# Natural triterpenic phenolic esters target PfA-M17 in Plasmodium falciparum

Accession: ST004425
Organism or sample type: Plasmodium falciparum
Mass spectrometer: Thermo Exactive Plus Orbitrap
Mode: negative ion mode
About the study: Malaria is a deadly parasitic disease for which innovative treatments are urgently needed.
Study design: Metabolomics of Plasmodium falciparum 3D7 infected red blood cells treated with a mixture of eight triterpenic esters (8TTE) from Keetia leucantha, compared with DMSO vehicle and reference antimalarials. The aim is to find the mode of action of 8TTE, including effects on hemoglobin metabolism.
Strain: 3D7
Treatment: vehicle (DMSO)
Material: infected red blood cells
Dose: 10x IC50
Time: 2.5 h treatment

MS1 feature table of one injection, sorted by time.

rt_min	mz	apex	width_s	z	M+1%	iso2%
20.68	386.291	3.8e6	6	1	24	-
20.68	440.320	7.5e5	14	-	-	-
20.68	306.243	4.6e5	10	-	-	-
20.69	430.280	4.1e6	10	1	24	5
20.69	406.236	5.2e5	6	-	-	-
20.70	452.385	1.3e6	6	1	30	-
20.71	439.317	2.9e6	14	-	-	-
20.71	264.196	1.6e6	6	1	17	-
20.71	413.337	1.6e6	8	1	24	-
20.72	357.239	2.0e6	5	1	21	-
20.72	379.296	8.5e5	13	1	25	-
20.72	497.333	4.7e5	5	-	-	-
20.73	390.264	1.6e6	5	1	22	-
20.73	379.259	1.3e6	5	1	22	-
20.73	363.265	7.0e5	11	-	-	-
20.73	439.353	5.3e5	10	-	-	-
20.74	353.200	1.3e6	5	1	17	-
20.74	439.280	8.5e5	6	1	27	-
20.74	399.322	3.9e6	15	-	-	-
20.74	466.364	9.3e5	6	1	26	-
20.75	542.251	7.2e5	5	1	30	-
20.76	471.379	1.3e6	8	1	28	-
20.77	485.278	6.1e5	5	1	25	29
20.78	449.301	2.5e6	6	1	26	-
20.79	258.207	1.6e6	5	1	15	-
20.79	403.296	1.3e6	10	1	29	13
20.79	400.325	9.4e5	15	-	-	-
20.79	293.186	5.8e5	5	-	-	-
20.80	433.308	3.7e6	5	1	22	-
20.80	477.315	1.6e6	5	1	21	-
20.80	407.267	1.6e6	6	-	-	-
20.80	743.589	1.2e6	3	1	49	-
20.80	432.312	8.6e5	5	-	-	-
20.80	476.318	7.7e5	5	-	-	-
20.80	414.313	6.2e5	6	-	-	-
20.80	378.337	5.6e5	6	-	-	-
20.80	409.264	5.2e5	4	-	-	-
20.80	373.306	4.9e5	6	-	-	-
20.80	417.321	4.9e5	15	-	-	-
20.81	397.306	3.0e6	12	1	26	-
